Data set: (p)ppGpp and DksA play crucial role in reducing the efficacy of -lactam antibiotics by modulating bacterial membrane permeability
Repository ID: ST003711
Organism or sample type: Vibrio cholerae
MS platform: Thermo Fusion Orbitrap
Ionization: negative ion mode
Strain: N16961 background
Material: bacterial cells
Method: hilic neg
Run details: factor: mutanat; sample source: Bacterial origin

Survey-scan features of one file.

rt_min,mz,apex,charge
20.61,402.756,1.1e4,-
20.61,484.701,9.3e3,-
20.61,420.779,7.8e3,-
20.61,484.758,5.4e3,-
20.61,600.702,5.0e3,-
20.61,544.741,4.8e3,-
20.64,404.747,8.6e3,-
20.67,328.817,1.3e4,-
20.67,576.657,6.1e3,-
20.67,498.735,6.0e3,-
20.67,406.745,5.4e3,-
20.67,347.766,4.7e3,-
20.70,228.848,3.2e4,-
20.70,302.781,1.8e4,-
20.70,310.794,1.6e4,-
20.70,408.771,1.3e4,-
20.70,460.714,6.5e3,-
20.70,196.983,4.6e3,-
20.73,136.923,1.4e4,-
20.73,135.895,8.3e3,-
20.73,296.817,5.6e3,-
20.73,558.691,5.4e3,-
20.76,286.807,9.4e3,-
20.76,134.944,7.1e3,-
20.76,418.781,5.8e3,-
20.79,90.936,1.7e4,-
20.79,496.651,9.0e3,-
20.82,304.778,1.5e4,-
20.82,330.815,1.2e4,-
20.82,434.755,7.3e3,-
20.82,516.701,6.6e3,-
20.82,542.660,6.6e3,-
20.82,108.021,6.3e3,-
20.82,132.057,4.8e3,-
20.85,346.771,1.2e4,-
20.85,348.768,1.0e4,-
20.85,422.719,1.0e4,-
20.85,436.753,7.8e3,-
20.85,542.725,6.0e3,-
20.85,550.620,4.8e3,-
20.87,444.748,6.5e3,-
20.87,306.775,5.4e3,-
20.87,450.646,4.8e3,-
20.90,376.713,9.7e3,-
20.90,520.696,7.5e3,-
20.90,402.749,7.3e3,-
20.90,74.962,6.3e3,-
20.90,187.098,5.1e3,-
20.90,444.683,4.7e3,-
20.93,230.840,1.9e4,-
20.96,134.926,3.8e4,-
20.96,304.773,1.3e4,-
20.96,558.634,8.0e3,-
20.96,474.690,6.8e3,-
20.99,246.814,4.0e4,-
20.99,418.724,1.5e4,-
20.99,232.837,1.4e4,-
20.99,169.877,8.8e3,-
20.99,460.656,5.9e3,-
20.99,566.704,5.9e3,-
20.99,466.729,5.7e3,-
20.99,118.918,5.6e3,-
20.99,560.631,5.4e3,-
21.02,92.928,4.9e4,-
21.02,102.064,6.4e3,-
21.02,534.646,6.0e3,-
21.02,180.840,5.0e3,-
21.02,498.631,5.0e3,-
21.02,574.662,4.7e3,-
21.05,127.076,4.9e3,-
21.08,250.809,9.3e3,-
21.08,478.680,8.2e3,-
21.08,518.698,7.8e3,-
21.08,288.804,7.1e3,-
21.08,137.024,6.0e3,-
21.08,108.021,6.0e3,-
21.08,136.991,4.6e3,-
21.11,420.721,1.8e4,-
21.11,161.945,1.4e4,-
21.11,394.679,1.3e4,-
21.11,480.677,7.4e3,-
21.11,576.657,5.9e3,-
21.11,398.731,5.6e3,-
21.11,434.672,5.2e3,-
21.14,134.895,4.9e4,-
21.14,94.925,3.5e4,-
21.14,248.811,3.1e4,-
21.14,320.747,2.6e4,-
21.14,494.654,1.2e4,-
21.14,246.872,7.2e3,-
21.14,143.915,4.8e3,-
21.17,378.711,9.2e3,-
21.17,322.801,8.9e3,-
21.17,520.678,5.7e3,-
21.17,518.615,4.7e3,-
21.20,135.921,5.3e4,-
21.20,324.742,1.6e4,-
21.20,380.703,9.5e3,-
21.20,492.657,9.4e3,-
21.20,308.768,6.3e3,-
21.23,474.604,9.7e3,-
21.23,320.804,6.8e3,-
21.23,452.644,6.1e3,-
21.23,646.496,4.7e3,-
21.26,570.584,1.0e4,-
21.26,326.739,5.4e3,-
21.29,306.770,1.5e4,-
21.29,498.649,5.5e3,-
21.32,322.744,3.0e4,-
21.32,398.674,1.3e4,-
21.32,554.610,6.8e3,-
21.32,470.667,4.9e3,-
21.35,178.843,6.8e3,-
21.35,362.737,6.3e3,-
21.35,666.481,5.4e3,-
21.35,132.057,5.0e3,-
21.38,384.727,8.2e3,-
21.38,382.700,7.1e3,-
21.38,238.877,4.7e3,-
21.41,396.677,2.0e4,-
21.41,242.795,1.0e4,-
21.41,668.478,5.5e3,-
21.41,136.997,5.2e3,-
21.41,630.522,5.0e3,-
21.41,450.646,4.8e3,-
21.44,394.737,6.8e3,-
21.44,166.994,6.2e3,-
21.44,378.705,5.6e3,-
21.44,534.589,5.2e3,-
21.44,215.010,4.7e3,-
21.47,550.617,5.9e3,-
21.47,608.522,5.3e3,-
21.47,209.854,4.6e3,-
21.50,111.020,5.1e4,-
21.50,127.001,4.8e4,-
21.50,157.123,4.7e4,-
21.52,154.947,6.5e3,-
21.52,466.591,5.7e3,-
21.55,374.985,6.4e3,-
21.55,145.087,5.4e3,-
21.58,208.935,1.5e4,-
21.58,280.888,8.0e3,-
21.58,496.633,6.6e3,-
21.58,532.563,5.8e3,-
21.58,436.669,5.2e3,-
21.61,456.633,1.1e4,-
21.61,102.064,5.8e3,-
21.61,169.877,5.5e3,-
21.61,400.671,5.3e3,-
21.61,194.906,5.2e3,-
21.64,340.773,7.1e3,-
21.64,526.574,5.4e3,-
21.64,588.525,5.3e3,-
21.64,238.994,5.3e3,-
21.64,375.275,5.1e3,-
21.64,592.548,4.7e3,-
21.67,546.539,1.0e4,-
21.67,552.613,7.7e3,-
21.67,232.925,5.5e3,-
21.67,672.413,4.7e3,-
21.70,472.607,1.7e4,-
21.70,178.843,4.9e3,-
21.73,470.609,1.8e4,-
21.73,169.877,1.0e4,-
21.73,387.275,6.0e3,-
21.73,376.684,5.1e3,-
21.73,378.865,5.0e3,-
21.73,159.992,5.0e3,-
21.76,101.981,6.1e3,-
21.76,135.895,5.9e3,-
21.76,474.222,5.8e3,-
21.79,454.635,1.0e4,-
21.79,296.919,7.5e3,-
21.79,658.466,6.5e3,-
21.79,282.783,4.9e3,-
21.79,486.641,4.7e3,-
21.82,628.525,5.7e3,-
21.82,572.581,5.4e3,-
21.85,264.914,5.0e3,-
21.88,354.820,6.0e3,-
21.91,111.020,4.9e4,-
21.91,646.496,5.9e3,-
21.91,298.157,5.4e3,-
21.91,674.439,5.0e3,-
21.94,544.542,1.1e4,-
21.97,450.617,6.0e3,-
21.97,542.545,5.9e3,-
22.00,108.021,6.8e3,-
22.00,352.945,5.1e3,-
22.00,124.001,4.9e3,-
22.00,193.816,4.8e3,-
22.03,123.056,5.6e3,-
22.03,306.854,5.2e3,-
22.03,435.270,5.0e3,-
22.06,102.019,5.7e3,-
22.06,326.111,5.1e3,-
22.06,414.850,4.7e3,-
22.09,128.959,5.0e4,-
22.09,594.488,6.6e3,-
22.09,330.776,5.5e3,-
